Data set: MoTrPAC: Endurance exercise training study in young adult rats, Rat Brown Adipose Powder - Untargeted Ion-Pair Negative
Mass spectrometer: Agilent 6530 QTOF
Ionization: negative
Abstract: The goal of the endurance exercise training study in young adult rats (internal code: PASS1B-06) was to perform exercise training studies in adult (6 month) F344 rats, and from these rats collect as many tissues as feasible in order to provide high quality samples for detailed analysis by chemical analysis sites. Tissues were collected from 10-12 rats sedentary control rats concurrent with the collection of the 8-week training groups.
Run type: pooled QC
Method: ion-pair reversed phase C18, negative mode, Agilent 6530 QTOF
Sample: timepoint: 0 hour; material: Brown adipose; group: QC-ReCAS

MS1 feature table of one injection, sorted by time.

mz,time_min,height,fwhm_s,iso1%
554.129,2.46,2.9e3,14,-
467.951,2.46,2.4e3,28,-
303.083,2.46,2.4e3,13,-
588.028,2.46,2.1e3,6,-
367.976,2.46,2.0e3,7,-
552.060,2.48,5.5e3,23,-
118.929,2.48,4.4e3,17,-
416.017,2.48,3.4e3,13,-
494.071,2.48,2.8e3,19,-
407.069,2.48,2.5e3,16,-
570.049,2.48,2.4e3,20,-
646.017,2.48,2.3e3,15,-
347.047,2.48,2.2e3,17,-
531.981,2.48,2.1e3,16,-
728.022,2.48,2.1e3,23,-
612.042,2.48,1.8e3,4,-
401.052,2.49,6.4e3,7,-
423.032,2.49,4.7e3,7,-
505.033,2.49,3.9e3,9,-
523.008,2.49,3.5e3,8,-
458.927,2.49,2.3e3,16,-
483.055,2.49,2.3e3,7,-
441.006,2.51,5.2e3,9,31
382.983,2.51,2.9e3,16,-
796.960,2.51,2.2e3,17,-
562.985,2.54,4.1e3,18,48
734.926,2.54,2.7e3,16,-
300.010,2.54,2.1e3,19,-
549.952,2.54,1.9e3,7,-
478.976,2.54,1.8e3,7,-
607.908,2.54,1.8e3,14,-
511.950,2.56,3.6e3,17,-
387.027,2.56,3.4e3,15,-
720.975,2.56,3.3e3,15,-
703.001,2.56,2.3e3,15,-
652.926,2.56,2.0e3,18,-
696.919,2.56,1.9e3,18,-
258.990,2.56,1.9e3,15,-
644.985,2.56,1.9e3,14,-
700.930,2.56,1.8e3,7,-
638.973,2.58,6.2e3,16,-
482.982,2.58,4.9e3,20,32
545.015,2.58,4.4e3,16,-
621.000,2.58,3.9e3,16,-
656.951,2.58,3.8e3,22,-
318.976,2.58,3.5e3,28,-
368.924,2.58,3.1e3,34,-
592.938,2.58,3.1e3,16,-
550.888,2.58,2.9e3,15,-
370.918,2.58,2.7e3,11,-
450.918,2.58,2.7e3,8,-
159.940,2.58,2.6e3,32,-
235.979,2.58,2.3e3,22,-
481.985,2.58,2.1e3,19,-
455.996,2.58,2.0e3,20,-
531.918,2.58,1.9e3,19,-
690.914,2.58,1.8e3,11,-
410.938,2.59,3.1e3,33,-
632.955,2.59,3.1e3,20,-
554.871,2.59,3.0e3,18,-
616.928,2.59,2.7e3,13,-
370.923,2.59,2.6e3,16,-
632.887,2.59,2.3e3,18,-
474.859,2.59,2.3e3,11,-
756.945,2.59,2.3e3,12,-
363.999,2.59,2.0e3,22,-
532.980,2.59,2.0e3,22,-
431.943,2.59,2.0e3,17,-
460.909,2.59,2.0e3,17,-
816.930,2.59,1.8e3,15,-
774.919,2.59,1.8e3,16,-
538.997,2.61,8.1e3,17,-
456.995,2.61,7.5e3,22,22
498.984,2.61,5.4e3,17,24
574.950,2.61,5.2e3,17,-
476.964,2.61,4.5e3,20,-
576.939,2.61,4.3e3,19,43
296.900,2.61,4.3e3,18,-
658.941,2.61,3.3e3,17,-
587.003,2.61,3.0e3,10,-
472.865,2.61,3.0e3,17,-
714.958,2.61,3.0e3,15,49
674.942,2.61,2.7e3,15,-
662.989,2.61,2.3e3,16,-
634.951,2.61,2.2e3,19,-
564.985,2.61,2.2e3,21,-
738.943,2.61,2.1e3,16,-
627.016,2.61,1.8e3,17,-
378.904,2.63,3.2e3,18,-
534.922,2.63,3.1e3,24,-
680.962,2.63,2.7e3,14,-
536.912,2.63,2.7e3,11,-
396.876,2.63,2.7e3,24,-
650.929,2.63,2.6e3,17,-
512.932,2.63,2.3e3,10,-
550.954,2.63,2.0e3,18,-
696.984,2.63,1.9e3,14,-
372.889,2.63,1.9e3,5,-
452.919,2.63,1.9e3,15,-
722.969,2.63,1.8e3,11,-
580.985,2.64,4.0e3,20,-
429.949,2.64,3.9e3,20,-
217.854,2.64,3.3e3,58,-
314.873,2.64,3.0e3,23,-
614.921,2.64,2.6e3,10,-
572.837,2.64,2.4e3,14,-
611.925,2.64,2.3e3,19,-
634.884,2.64,2.3e3,19,-
593.953,2.64,2.3e3,14,-
578.927,2.64,2.1e3,11,-
614.982,2.64,2.1e3,17,-
618.911,2.64,2.0e3,8,-
528.907,2.64,1.8e3,15,-
698.921,2.64,1.8e3,10,-
416.978,2.66,4.9e3,18,-
505.001,2.66,4.2e3,15,-
510.935,2.66,3.9e3,20,-
598.957,2.66,3.8e3,20,-
267.935,2.66,3.6e3,23,-
518.952,2.66,3.2e3,10,-
494.937,2.66,3.0e3,21,44
435.965,2.66,3.0e3,18,-
218.007,2.66,2.9e3,15,-
436.949,2.66,2.7e3,14,-
734.912,2.66,2.3e3,10,-
610.908,2.66,2.3e3,19,-
374.892,2.66,2.0e3,18,-
698.937,2.66,2.0e3,16,-
692.913,2.66,2.0e3,17,-
353.962,2.66,1.8e3,25,-
398.872,2.66,1.8e3,7,-
422.998,2.68,5.9e3,20,-
223.020,2.68,3.5e3,18,-
532.924,2.68,3.4e3,25,-
640.967,2.68,3.0e3,17,-
552.885,2.68,2.7e3,25,-
514.950,2.68,2.4e3,15,-
428.932,2.68,2.4e3,12,-
594.938,2.68,2.1e3,16,59
660.927,2.68,2.1e3,11,-
612.908,2.68,1.9e3,15,-
530.911,2.69,1.9e3,16,-
628.876,2.69,1.8e3,17,-
472.967,2.69,1.8e3,20,-
374.927,2.71,3.1e3,29,-
173.014,2.71,2.2e3,21,-
396.976,2.71,2.1e3,19,-
438.967,2.71,1.8e3,7,-
390.859,2.73,2.8e3,26,-
440.972,2.73,2.0e3,10,-
456.929,2.73,2.0e3,18,-
421.001,2.73,1.9e3,15,-
270.943,2.74,2.2e3,20,-
189.958,2.74,2.1e3,39,-
436.073,2.74,2.0e3,27,-
478.884,2.74,1.9e3,8,-
616.924,2.74,1.9e3,11,-
432.951,2.76,2.5e3,24,-
174.993,2.76,2.3e3,11,-
210.922,2.76,2.2e3,32,-
438.973,2.78,2.2e3,12,-
256.996,2.79,1.8e3,10,-
287.050,2.98,4.4e3,12,-
305.023,2.99,6.4e3,13,19
502.966,2.99,2.2e3,10,-
327.005,3.01,3.5e3,12,-
409.007,3.01,2.5e3,11,-
211.064,3.01,2.2e3,11,-
329.000,3.01,1.9e3,10,-
369.053,3.03,3.0e3,12,-
955.971,3.08,6.5e3,4,-
1035.935,3.08,5.5e3,3,-
1062.017,3.08,5.1e3,3,-
1155.978,3.08,4.8e3,4,-
212.915,3.11,1.9e3,14,-
276.942,3.13,2.4e3,19,-
550.887,3.13,2.2e3,34,-
611.924,3.13,2.1e3,11,-
296.096,3.14,2.2e3,15,-
358.955,3.14,1.8e3,13,-
376.919,3.14,1.8e3,39,-
370.916,3.16,2.5e3,16,-
616.930,3.16,2.2e3,26,-
554.873,3.18,2.3e3,25,-
478.882,3.18,1.9e3,17,-
223.020,3.19,2.3e3,12,-
656.945,3.19,2.2e3,21,-
528.906,3.19,2.1e3,36,-
514.953,3.19,2.0e3,10,-
352.943,3.19,2.0e3,15,-
650.929,3.19,1.8e3,21,-
531.912,3.19,1.8e3,10,-
232.869,3.21,4.7e3,72,-
410.938,3.21,3.1e3,38,-
512.932,3.21,1.9e3,8,-
592.940,3.23,2.6e3,38,-
450.923,3.23,2.2e3,32,-
516.955,3.24,6.0e3,38,-
534.924,3.24,3.1e3,28,-
412.933,3.24,3.0e3,44,-
436.947,3.24,2.7e3,22,-
370.921,3.24,2.7e3,57,-
449.912,3.24,2.3e3,25,-
656.956,3.24,2.0e3,29,-
692.910,3.24,1.8e3,12,-
654.839,3.24,1.8e3,5,-
340.994,3.26,5.7e3,34,-
455.994,3.26,1.9e3,36,-
334.977,3.28,3.2e3,40,-
358.960,3.28,2.1e3,7,-
612.908,3.28,1.8e3,35,-
267.935,3.29,4.3e3,38,-
201.958,3.29,2.0e3,33,-
490.832,3.29,1.9e3,28,-
472.865,3.31,2.0e3,35,-
440.968,3.33,2.8e3,42,-
610.908,3.34,2.2e3,36,-
658.942,3.36,2.1e3,7,-
352.947,3.38,3.2e3,72,-
476.959,3.38,2.8e3,18,-
452.921,3.38,2.4e3,54,-
680.959,3.38,2.1e3,35,-
202.987,3.38,2.1e3,33,-
504.936,3.39,1.9e3,29,-
289.883,3.48,2.1e3,19,-
415.979,3.49,2.0e3,30,-
358.965,3.51,2.2e3,11,-
658.932,3.51,1.9e3,7,-
365.919,3.53,4.1e3,38,-
176.988,3.53,2.2e3,37,-
616.923,3.53,2.0e3,12,-
497.982,3.53,1.9e3,35,-
429.949,3.54,3.9e3,38,-
531.918,3.54,2.3e3,33,-
434.951,3.56,4.8e3,38,-
529.924,3.56,4.0e3,37,-
102.976,3.56,2.8e3,20,-
734.920,3.56,1.9e3,28,-
234.866,3.58,2.4e3,12,-
656.947,3.58,2.0e3,8,-
600.951,3.58,1.9e3,35,-
447.921,3.59,3.4e3,38,-
347.947,3.59,3.1e3,38,-
431.080,3.59,3.0e3,6,-
199.851,3.59,2.7e3,34,-
436.950,3.59,2.5e3,14,-
558.963,3.59,2.4e3,15,-
507.065,3.59,2.3e3,8,-
353.963,3.59,2.1e3,14,-
540.972,3.59,2.1e3,32,-
611.921,3.59,2.0e3,22,-
445.031,3.59,2.0e3,9,-
471.937,3.59,1.8e3,24,-
383.014,3.61,2.9e3,9,-
518.952,3.61,2.9e3,36,-
535.154,3.61,2.6e3,9,-
522.970,3.61,2.4e3,16,-
593.950,3.61,1.9e3,17,-
605.910,3.61,1.8e3,35,-
500.946,3.61,1.8e3,11,-
349.077,3.63,6.1e3,8,21
232.975,3.63,2.8e3,39,-
658.940,3.63,2.2e3,9,-
525.038,3.63,2.0e3,6,-
270.942,3.63,1.9e3,19,-
650.924,3.63,1.9e3,13,-
443.035,3.64,4.5e3,9,-
425.062,3.64,4.4e3,8,-
118.926,3.64,3.4e3,28,-
465.015,3.64,2.5e3,8,-
406.991,3.64,2.2e3,8,-
251.974,3.64,2.0e3,27,-
440.027,3.64,2.0e3,7,-
385.009,3.66,2.3e3,10,-
134.895,3.66,1.9e3,11,-
114.934,3.66,1.9e3,13,-
414.127,3.71,4.5e3,10,27
147.050,3.71,2.7e3,9,-
354.033,3.71,2.1e3,8,-
470.925,3.71,2.0e3,9,-
349.019,3.73,7.9e3,8,21
337.063,3.73,6.0e3,9,15
371.001,3.73,4.5e3,9,-
168.028,3.73,3.7e3,11,-
320.098,3.73,3.3e3,8,-
538.031,3.73,2.6e3,7,34
359.045,3.73,2.0e3,9,-
372.997,3.73,2.0e3,9,-
151.063,3.73,1.8e3,9,-
215.961,3.74,3.9e3,6,-
516.047,3.74,3.8e3,8,32
115.921,3.74,3.6e3,7,-
201.981,3.74,2.1e3,6,-
515.046,3.76,5.5e3,7,-
102.057,3.76,3.5e3,8,-
500.080,3.76,2.7e3,8,-
700.043,3.76,2.6e3,8,64
718.019,3.76,2.5e3,7,52
227.960,3.76,1.9e3,6,-
706.062,3.76,1.8e3,7,-
537.028,3.78,3.0e3,9,-
722.027,3.78,2.5e3,9,73
369.000,3.78,1.9e3,8,-
725.035,3.78,1.9e3,7,-
534.019,3.78,1.8e3,7,-
703.054,3.78,1.8e3,6,-
353.028,3.79,6.5e3,10,-
214.989,3.79,1.8e3,10,-
261.987,3.81,2.6e3,14,-
117.929,3.83,3.8e3,14,-
366.998,3.83,3.6e3,18,-
436.108,3.83,3.4e3,7,-
326.017,3.83,2.9e3,11,-
114.934,3.83,2.7e3,9,-
244.014,3.83,2.3e3,13,-
385.010,3.83,1.9e3,9,-
467.036,3.83,1.8e3,8,-
443.036,3.84,3.9e3,7,-
535.154,3.84,2.5e3,7,-
440.029,3.86,2.8e3,7,-
59.015,3.88,3.6e3,24,-
134.895,3.88,3.3e3,15,-
425.062,3.88,2.9e3,7,-
383.014,3.88,2.7e3,8,-
349.077,3.89,4.2e3,6,-
130.944,3.93,5.0e3,28,-
352.948,3.93,2.5e3,13,-
415.981,3.93,2.0e3,19,-
398.982,3.94,6.6e3,27,-
316.979,3.94,6.4e3,28,-
529.924,3.94,5.1e3,26,-
416.979,3.94,3.7e3,25,-
531.919,3.94,2.7e3,26,-
482.982,3.94,2.5e3,17,-
440.969,3.94,2.5e3,23,-
558.967,3.94,2.2e3,7,-
656.946,3.94,2.0e3,7,-
413.983,3.94,2.0e3,26,-
236.972,3.96,6.4e3,30,-
616.928,3.96,2.4e3,24,-
318.976,3.96,2.4e3,27,-
510.935,3.96,2.3e3,24,-
218.007,3.96,2.3e3,27,-
658.940,3.96,2.2e3,27,-
176.989,3.96,2.1e3,23,-
532.920,3.96,2.1e3,15,-
396.877,3.96,2.0e3,23,-
517.963,3.96,1.9e3,27,-
552.887,3.96,1.8e3,13,-
422.997,3.98,4.1e3,24,-
434.951,3.98,4.0e3,26,-
232.869,3.98,4.0e3,25,-
394.961,3.98,2.9e3,25,-
598.958,3.98,2.9e3,22,-
494.936,3.98,2.6e3,23,-
562.987,3.98,2.2e3,24,-
600.951,3.98,1.8e3,9,-
381.009,3.99,6.8e3,26,-
480.985,3.99,5.7e3,25,28
216.854,3.99,5.0e3,31,-
498.983,3.99,3.9e3,25,-
368.923,3.99,2.7e3,29,-
650.926,3.99,2.0e3,5,-
347.946,4.01,4.9e3,26,-
412.934,4.01,2.8e3,28,-
534.925,4.01,2.7e3,26,54
550.888,4.01,2.1e3,25,-
296.900,4.01,1.9e3,25,-
400.980,4.02,2.5e3,25,-
472.865,4.02,2.1e3,23,-
556.970,4.04,5.3e3,25,-
538.998,4.04,3.2e3,24,-
334.977,4.04,2.8e3,24,-
518.953,4.04,2.3e3,23,-
305.023,4.04,2.3e3,24,-
674.945,4.04,1.9e3,24,-
612.910,4.04,1.8e3,24,-
490.842,4.04,1.8e3,7,-
392.965,4.06,6.1e3,27,-
687.912,4.06,2.1e3,26,-
373.992,4.07,2.6e3,13,-
234.866,4.07,2.5e3,27,-
514.951,4.07,2.1e3,24,-
533.947,4.07,1.9e3,11,-
587.939,4.07,1.9e3,24,-
618.924,4.07,1.9e3,22,-
374.992,4.09,6.8e3,26,-
340.994,4.09,4.1e3,24,-
463.012,4.09,4.0e3,25,-
410.938,4.09,3.5e3,30,-
522.971,4.09,2.1e3,17,-
370.921,4.09,2.1e3,28,-
201.958,4.09,1.9e3,31,-
600.955,4.09,1.9e3,15,-
378.904,4.09,1.9e3,18,-
610.908,4.09,1.8e3,26,-
456.996,4.11,4.3e3,25,-
576.940,4.11,3.2e3,25,-
611.926,4.11,2.3e3,17,-
491.964,4.11,2.2e3,27,-
